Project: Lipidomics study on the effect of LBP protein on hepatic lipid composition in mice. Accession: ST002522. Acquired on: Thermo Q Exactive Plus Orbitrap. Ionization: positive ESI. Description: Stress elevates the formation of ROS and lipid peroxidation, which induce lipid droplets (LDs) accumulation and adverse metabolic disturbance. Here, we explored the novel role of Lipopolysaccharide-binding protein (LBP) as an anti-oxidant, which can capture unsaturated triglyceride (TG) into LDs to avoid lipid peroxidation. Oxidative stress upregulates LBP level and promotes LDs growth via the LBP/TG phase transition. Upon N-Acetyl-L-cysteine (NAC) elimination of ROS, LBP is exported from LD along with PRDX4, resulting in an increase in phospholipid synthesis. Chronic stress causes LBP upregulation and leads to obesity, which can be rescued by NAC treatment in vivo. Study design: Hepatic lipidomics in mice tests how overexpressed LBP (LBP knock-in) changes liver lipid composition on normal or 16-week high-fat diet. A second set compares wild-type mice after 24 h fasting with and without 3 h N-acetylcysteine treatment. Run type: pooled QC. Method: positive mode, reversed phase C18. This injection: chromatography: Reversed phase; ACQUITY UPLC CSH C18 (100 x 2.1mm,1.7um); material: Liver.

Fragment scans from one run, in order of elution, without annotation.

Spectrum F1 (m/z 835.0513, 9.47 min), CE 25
Mz = [86.0968,124.9997,184.0729];
I = [0.06,0.03,1.00];

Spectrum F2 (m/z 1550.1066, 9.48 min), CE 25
Mz = [86.0968,124.9996,184.0729,784.5801,834.5988];
I = [0.03,0.02,1.00,0.02,0.23];

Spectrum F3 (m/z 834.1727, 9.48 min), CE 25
Mz = [86.0968,124.9997,184.0729];
I = [0.04,0.02,1.00];

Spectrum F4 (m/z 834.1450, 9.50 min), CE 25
Mz = [86.0968,124.9996,184.0729];
I = [0.05,0.02,1.00];

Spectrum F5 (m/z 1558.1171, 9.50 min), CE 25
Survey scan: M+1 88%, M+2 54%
Mz = [86.0968,124.9996,184.0728,834.5985];
I = [0.03,0.02,1.00,0.24];

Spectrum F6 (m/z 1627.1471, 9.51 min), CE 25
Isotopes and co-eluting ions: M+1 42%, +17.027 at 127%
Mz = [86.0968,124.9997,184.0729,185.0762,834.5992,835.6023];
I = [0.04,0.02,1.00,0.06,0.12,0.13];

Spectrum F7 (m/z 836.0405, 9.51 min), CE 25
Mz = [86.0968,124.9996,184.0729,185.0763];
I = [0.05,0.03,1.00,0.12];

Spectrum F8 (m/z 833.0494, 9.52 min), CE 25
Mz = [86.0968,124.9997,146.9814,184.0729,185.0764,649.5159,650.5179,773.5044];
I = [0.06,0.02,0.03,1.00,0.03,0.05,0.01,0.02];

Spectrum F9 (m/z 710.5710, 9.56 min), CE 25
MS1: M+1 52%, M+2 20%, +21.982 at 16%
Mz = [110.9333,144.8961,176.1152,301.2074,301.2497,704.2234];
I = [0.47,0.43,0.31,1.00,1.00,0.38];

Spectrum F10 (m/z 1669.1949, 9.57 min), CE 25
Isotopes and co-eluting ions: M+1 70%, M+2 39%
Mz = [86.0968,124.9997,184.0729,185.0761,198.0886,834.5990,835.6023,1669.1974];
I = [0.04,0.02,1.00,0.05,0.02,0.13,0.13,0.03];

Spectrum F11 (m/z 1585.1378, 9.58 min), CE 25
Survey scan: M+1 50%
Mz = [86.0968,124.9997,184.0729,185.0762,834.5991,835.6024];
I = [0.03,0.02,1.00,0.06,0.12,0.13];

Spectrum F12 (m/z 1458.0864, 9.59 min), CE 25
Mz = [86.0968,124.9997,184.0728,185.0761,734.5679,735.5712];
I = [0.03,0.01,1.00,0.06,0.15,0.15];

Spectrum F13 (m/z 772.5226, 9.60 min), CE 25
Mz = [86.0968,124.9997,162.9552,184.0728,185.0764,713.4513];
I = [0.04,0.02,0.02,1.00,0.02,0.02];

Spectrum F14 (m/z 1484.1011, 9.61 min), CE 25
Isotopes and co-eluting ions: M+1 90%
Mz = [86.0968,124.9996,184.0728,734.5677,760.5834];
I = [0.03,0.01,1.00,0.25,0.02];

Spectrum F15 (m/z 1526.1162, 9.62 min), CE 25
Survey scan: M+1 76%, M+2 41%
Mz = [86.0968,124.9997,184.0728,185.0762,734.5676,760.5838];
I = [0.03,0.02,1.00,0.01,0.25,0.01];

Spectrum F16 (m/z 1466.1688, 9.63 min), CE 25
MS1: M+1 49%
Mz = [86.0968,104.1071,124.9996,184.0727,185.0759,198.0885,731.6049,732.6082,734.5677,735.5710,918.6372,1466.1681];
I = [0.03,0.02,0.02,1.00,0.06,0.01,0.03,0.03,0.05,0.05,0.01,0.04];

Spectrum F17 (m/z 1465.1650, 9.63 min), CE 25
Mz = [86.0968,104.1071,124.9996,184.0727,198.0887,731.6048,734.5677,917.6335,1465.1650];
I = [0.03,0.02,0.02,1.00,0.01,0.05,0.10,0.02,0.03];

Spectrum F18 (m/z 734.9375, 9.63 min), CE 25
Mz = [86.0968,124.9996,184.0728];
I = [0.04,0.02,1.00];

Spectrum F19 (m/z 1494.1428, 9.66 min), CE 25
Mz = [86.0968,124.9996,184.0728,198.0885,734.5677,760.5831,1494.1454];
I = [0.04,0.01,1.00,0.02,0.13,0.13,0.07];

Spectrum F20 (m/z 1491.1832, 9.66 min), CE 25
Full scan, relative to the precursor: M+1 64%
Mz = [86.0968,104.1071,124.9997,184.0728,198.0887,731.6052,760.5834,943.6492,1491.1821];
I = [0.03,0.02,0.02,1.00,0.01,0.06,0.10,0.02,0.04];

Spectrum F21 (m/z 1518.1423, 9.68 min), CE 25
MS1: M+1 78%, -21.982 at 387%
Mz = [86.0967,104.1070,124.9996,184.0727,198.0884,758.5670,760.5828,1518.1455];
I = [0.04,0.01,0.02,1.00,0.02,0.12,0.11,0.06];

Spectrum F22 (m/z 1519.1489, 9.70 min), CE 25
Mz = [86.0968,104.1070,124.9997,184.0729,185.0762,198.0886,758.5680,759.5712,760.5836,761.5872,1519.1495];
I = [0.04,0.01,0.01,1.00,0.05,0.02,0.05,0.05,0.10,0.05,0.05];

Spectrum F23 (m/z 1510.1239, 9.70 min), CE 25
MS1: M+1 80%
Mz = [86.0968,124.9995,184.0729,760.5834];
I = [0.03,0.01,1.00,0.26];

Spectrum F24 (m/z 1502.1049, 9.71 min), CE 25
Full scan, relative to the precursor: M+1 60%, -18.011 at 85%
Mz = [86.0968,124.9996,184.0728,185.0762,760.5831,761.5875];
I = [0.03,0.01,1.00,0.01,0.28,0.01];

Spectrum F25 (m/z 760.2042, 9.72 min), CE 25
Mz = [86.0968,124.9998,184.0729];
I = [0.04,0.02,1.00];

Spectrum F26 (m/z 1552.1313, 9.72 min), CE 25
Mz = [86.0968,124.9996,184.0729,760.5833,810.5999];
I = [0.03,0.02,1.00,0.24,0.01];

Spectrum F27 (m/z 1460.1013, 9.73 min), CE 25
Mz = [86.0968,124.9996,184.0729,589.5181,760.5834];
I = [0.03,0.02,1.00,0.01,0.28];

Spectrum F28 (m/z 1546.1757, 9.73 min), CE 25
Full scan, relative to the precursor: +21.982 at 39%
Mz = [86.0968,124.9997,184.0728,184.1118,185.0760,198.0886,735.5710,760.5832,786.5989,811.6019,1546.1743];
I = [0.04,0.02,1.00,0.01,0.02,0.02,0.01,0.10,0.11,0.01,0.06];

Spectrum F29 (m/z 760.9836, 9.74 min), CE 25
Mz = [86.0968,124.9997,184.0729];
I = [0.05,0.03,1.00];

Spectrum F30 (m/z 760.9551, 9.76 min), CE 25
Mz = [86.0968,124.9997,184.0729];
I = [0.04,0.02,1.00];

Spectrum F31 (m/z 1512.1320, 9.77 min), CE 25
Mz = [86.0965,124.9995,184.0729,185.0763,186.0777,760.5836,761.5809,810.6005,811.6039,812.6053];
I = [0.03,0.01,1.00,0.08,0.02,0.11,0.01,0.04,0.07,0.05];

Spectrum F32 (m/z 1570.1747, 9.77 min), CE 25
Mz = [86.0968,124.9997,184.0728,198.0886,760.5834,810.5988,1570.1759];
I = [0.04,0.02,1.00,0.02,0.13,0.13,0.06];

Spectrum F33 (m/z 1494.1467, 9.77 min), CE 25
Mz = [86.0968,124.9996,184.0729,198.0886,651.5319,652.5368,653.5427,734.5680,760.5834,1494.1448];
I = [0.04,0.01,1.00,0.02,0.01,0.01,0.01,0.12,0.13,0.07];

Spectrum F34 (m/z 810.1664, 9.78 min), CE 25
Mz = [86.0967,124.9995,184.0729];
I = [0.04,0.02,1.00];

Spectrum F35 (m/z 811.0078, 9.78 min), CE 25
Mz = [86.0968,124.9996,184.0729];
I = [0.05,0.03,1.00];

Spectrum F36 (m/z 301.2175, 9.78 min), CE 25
Mz = [77.5089,79.5427,148.0007,150.6966,199.1123,301.2155];
I = [0.25,0.29,0.25,0.27,0.31,1.00];

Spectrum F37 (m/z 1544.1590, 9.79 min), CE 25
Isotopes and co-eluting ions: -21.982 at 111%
Mz = [86.0967,124.9997,184.0728,184.1117,198.0884,611.5395,651.5330,734.5677,810.5986,1544.1587];
I = [0.03,0.02,1.00,0.01,0.02,0.01,0.02,0.11,0.12,0.05];

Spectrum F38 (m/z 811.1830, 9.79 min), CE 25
Mz = [86.0968,124.9996,184.0728,185.0761];
I = [0.06,0.03,1.00,0.02];

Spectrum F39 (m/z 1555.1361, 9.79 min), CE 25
Mz = [86.0968,124.9996,184.0729,185.0762,186.0772,651.5309,652.5358,760.5837,761.5870,762.5894,763.5920];
I = [0.03,0.02,1.00,0.16,0.06,0.01,0.01,0.05,0.11,0.11,0.04];

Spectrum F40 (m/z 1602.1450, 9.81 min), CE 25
Mz = [86.0968,124.9997,184.0728,185.0761,810.5991,811.6020];
I = [0.03,0.02,1.00,0.06,0.14,0.15];

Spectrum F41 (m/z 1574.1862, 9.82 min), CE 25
Mz = [86.0968,124.9996,184.0729,185.0763,186.0773,198.0885,760.5842,761.5873,762.5902,763.5915,782.5667,786.5996,787.6017,810.5988,811.6017,812.6057,813.6078,1574.1891];
I = [0.04,0.02,1.00,0.18,0.08,0.02,0.01,0.03,0.04,0.03,0.03,0.01,0.02,0.02,0.03,0.04,0.03,0.06];

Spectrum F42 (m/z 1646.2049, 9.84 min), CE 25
Mz = [86.0967,124.9996,184.0728,185.0759,198.0885,810.5988,811.6018,836.6141,837.6171];
I = [0.04,0.02,1.00,0.06,0.02,0.06,0.06,0.06,0.06];

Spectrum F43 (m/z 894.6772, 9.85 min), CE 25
Mz = [79.0545,81.0705,83.0859,85.1012,91.0542,93.0698,95.0858,102.1279,103.1313,107.0857,109.1009,131.0851,184.0726,197.0804,341.3033,597.4816,651.5332,652.5370];
I = [0.02,0.04,0.02,0.02,0.02,0.02,0.04,0.99,0.15,0.02,0.03,0.02,0.11,0.02,0.03,0.02,0.19,1.00];

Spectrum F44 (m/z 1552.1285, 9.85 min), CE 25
Mz = [86.0968,124.9996,184.0728,760.5829];
I = [0.03,0.02,1.00,0.24];

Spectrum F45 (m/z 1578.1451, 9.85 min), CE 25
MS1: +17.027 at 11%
Mz = [86.0968,124.9996,184.0728,185.0760,786.5989,787.6020];
I = [0.03,0.02,1.00,0.06,0.13,0.13];

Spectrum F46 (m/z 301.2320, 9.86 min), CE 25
Mz = [109.1013,111.1168,159.1139,251.3044,286.0592];
I = [1.00,0.37,0.36,0.48,0.35];

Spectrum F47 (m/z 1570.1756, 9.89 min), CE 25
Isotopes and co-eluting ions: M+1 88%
Mz = [86.0968,104.1071,124.9996,184.0728,185.0757,198.0885,760.5834,761.5868,810.5991,811.6019];
I = [0.04,0.01,0.02,1.00,0.06,0.02,0.06,0.06,0.06,0.06];

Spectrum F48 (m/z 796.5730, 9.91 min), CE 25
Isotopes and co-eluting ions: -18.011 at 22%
Mz = [81.0704,86.0968,91.0545,95.0857,109.1011,124.9997,184.0729,185.0763,607.5562,653.5420,654.5464,655.5511];
I = [0.02,0.04,0.01,0.02,0.01,0.02,1.00,0.03,0.02,0.07,0.05,0.33];

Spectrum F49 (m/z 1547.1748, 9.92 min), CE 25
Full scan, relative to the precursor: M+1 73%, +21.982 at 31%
Mz = [86.0968,124.9997,184.0729,185.0761,198.0886,760.5836,761.5873,786.5994,787.6025,1547.1793];
I = [0.04,0.02,1.00,0.06,0.02,0.06,0.06,0.06,0.06,0.05];

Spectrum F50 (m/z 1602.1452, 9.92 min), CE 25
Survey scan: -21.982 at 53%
Mz = [86.0968,124.9997,184.0729,185.0760,810.5991,811.6020];
I = [0.03,0.02,1.00,0.06,0.13,0.14];

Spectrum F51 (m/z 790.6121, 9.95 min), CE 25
Mz = [86.0968,87.1001,124.9999,184.0730,185.0764,186.0774,187.0807,188.0824,605.5491,649.5179,790.6133];
I = [0.06,0.01,0.02,1.00,0.43,0.44,0.10,0.02,0.04,0.04,0.11];

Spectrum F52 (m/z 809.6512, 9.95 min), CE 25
Mz = [86.0968,125.0001,146.9814,147.9844,184.0729,185.0771,603.5330,604.5384,625.5148,626.5189,749.5084,750.5107];
I = [0.11,0.02,0.23,0.01,1.00,0.03,0.01,0.07,0.04,0.27,0.01,0.18];

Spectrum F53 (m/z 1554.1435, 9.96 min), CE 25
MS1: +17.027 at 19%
Mz = [86.0968,124.9996,184.0728,786.5985];
I = [0.03,0.02,1.00,0.26];

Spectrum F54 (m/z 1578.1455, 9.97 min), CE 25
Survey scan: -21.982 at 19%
Mz = [86.0967,124.9996,184.0728,185.0761,786.5986,787.6017];
I = [0.03,0.02,1.00,0.06,0.14,0.14];

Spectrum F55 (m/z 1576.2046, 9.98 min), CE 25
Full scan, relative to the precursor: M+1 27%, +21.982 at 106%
Mz = [86.0968,104.1072,124.9996,184.0730,185.0759,186.0770,187.0805,198.0886,786.5995,787.6027,788.6057,789.6088,790.6118,1576.2070];
I = [0.04,0.01,0.02,1.00,0.22,0.11,0.01,0.02,0.02,0.07,0.10,0.07,0.02,0.06];

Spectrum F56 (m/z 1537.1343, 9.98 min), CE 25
Mz = [86.0968,124.9997,184.0729,185.0763,627.5344,628.5396,786.5993,787.6020];
I = [0.03,0.02,1.00,0.07,0.02,0.01,0.14,0.14];

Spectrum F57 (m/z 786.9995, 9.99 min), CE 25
Mz = [86.0968,124.9996,184.0729];
I = [0.04,0.02,1.00];

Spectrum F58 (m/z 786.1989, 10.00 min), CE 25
Mz = [86.0968,124.9997,184.0729];
I = [0.04,0.02,1.00];

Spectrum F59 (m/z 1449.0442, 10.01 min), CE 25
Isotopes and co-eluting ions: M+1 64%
Mz = [86.0968,124.9996,184.0729,786.5990];
I = [0.03,0.01,1.00,0.21];

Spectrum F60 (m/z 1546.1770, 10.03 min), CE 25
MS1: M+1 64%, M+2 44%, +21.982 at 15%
Mz = [86.0968,104.1071,124.9997,184.0729,185.0761,198.0886,760.5835,761.5870,786.5994,787.6022];
I = [0.04,0.01,0.02,1.00,0.07,0.02,0.06,0.06,0.06,0.06];

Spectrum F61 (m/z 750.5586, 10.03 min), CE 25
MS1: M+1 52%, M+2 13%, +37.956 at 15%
Mz = [81.0704,88.1124,184.0729,185.0763,186.0776,266.2840,301.2346,364.2603,387.2882];
I = [0.01,1.00,0.09,0.02,0.01,0.01,0.01,0.04,0.13];

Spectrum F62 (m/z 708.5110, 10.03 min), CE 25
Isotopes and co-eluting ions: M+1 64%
Mz = [81.0703,91.0539,93.0697,95.0854,119.0850,133.1004,137.8248,145.1003,203.1787,361.2732,363.2880,387.2877,439.2017,495.2645,551.3268,607.3894,663.4521];
I = [0.02,0.01,0.02,0.02,0.01,0.01,0.01,0.01,0.01,0.02,0.03,0.03,0.10,0.81,0.99,1.00,0.73];

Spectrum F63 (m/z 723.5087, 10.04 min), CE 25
Mz = [197.2255,301.2417,382.1877,410.2015,495.2663,496.2667,551.3279,552.3315,580.5327,582.5325,589.3985,607.3898,608.3912,663.4526,664.4592];
I = [0.13,0.27,0.13,0.15,0.68,0.45,1.00,0.76,0.28,0.46,0.15,0.74,0.77,0.25,0.61];

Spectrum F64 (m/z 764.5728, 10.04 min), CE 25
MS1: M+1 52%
Mz = [102.1279,184.0734,623.5020];
I = [1.00,0.01,0.10];

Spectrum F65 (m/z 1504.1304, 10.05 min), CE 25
Mz = [86.0968,124.9996,184.0728,185.0761,786.5988,787.6017];
I = [0.03,0.02,1.00,0.06,0.13,0.15];

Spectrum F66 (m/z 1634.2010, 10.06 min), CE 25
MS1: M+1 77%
Mz = [86.0968,104.1070,124.9997,184.0729,198.0886,786.5991,848.6145,1634.2086];
I = [0.04,0.01,0.02,1.00,0.02,0.12,0.13,0.04];

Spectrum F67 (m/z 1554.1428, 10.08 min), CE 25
Mz = [86.0968,124.9996,184.0728,786.5986];
I = [0.03,0.02,1.00,0.26];

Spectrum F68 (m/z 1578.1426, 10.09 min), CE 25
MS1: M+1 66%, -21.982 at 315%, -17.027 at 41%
Mz = [86.0968,124.9996,184.0728,786.5988,809.5823,810.5982];
I = [0.03,0.02,1.00,0.08,0.01,0.19];

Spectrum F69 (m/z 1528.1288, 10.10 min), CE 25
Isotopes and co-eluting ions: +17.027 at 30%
Mz = [86.0968,124.9997,184.0729,185.0762,760.5831,761.5870,810.5969,811.6021];
I = [0.03,0.02,1.00,0.07,0.13,0.13,0.01,0.01];

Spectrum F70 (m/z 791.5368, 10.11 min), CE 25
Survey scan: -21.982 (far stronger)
Mz = [95.0858,120.9661,145.9975,164.0079,184.0730,185.0765,186.0773,187.0807,341.3046,342.3088,463.2232,606.5528,628.5372,649.5174,650.5191,668.5325,748.4954,791.5322];
I = [0.03,0.20,0.02,0.40,0.40,0.14,0.16,0.05,0.04,0.04,0.02,0.12,0.12,0.06,1.00,0.03,0.28,0.32];

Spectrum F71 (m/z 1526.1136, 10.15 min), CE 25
Mz = [86.0968,124.9995,184.0730,758.5684];
I = [0.03,0.02,1.00,0.27];

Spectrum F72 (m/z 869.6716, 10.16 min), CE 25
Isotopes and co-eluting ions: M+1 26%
Mz = [81.0704,91.0545,95.0858,102.1279,109.1015,119.0855,133.1011,184.0733,203.1792,267.2678,269.2247,330.2777,341.3041,627.5338];
I = [0.01,0.01,0.02,1.00,0.01,0.01,0.01,0.01,0.03,0.01,0.01,0.02,0.20,0.69];

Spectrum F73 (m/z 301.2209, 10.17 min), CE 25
Mz = [111.0547,168.0419,274.9478,283.2031,301.2224];
I = [0.22,0.34,0.24,0.28,1.00];

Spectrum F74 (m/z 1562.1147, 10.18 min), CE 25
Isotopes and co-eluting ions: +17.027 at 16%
Mz = [81.0703,91.0546,93.0702,95.0858,97.1014,105.0700,109.1012,119.0855,131.0854,203.1791,267.2676,341.3041,342.3073,367.3197,627.5338,628.5370,653.5490,654.5522];
I = [0.05,0.04,0.03,0.07,0.03,0.03,0.04,0.04,0.03,0.05,0.03,0.29,0.10,0.06,0.72,0.62,1.00,0.93];
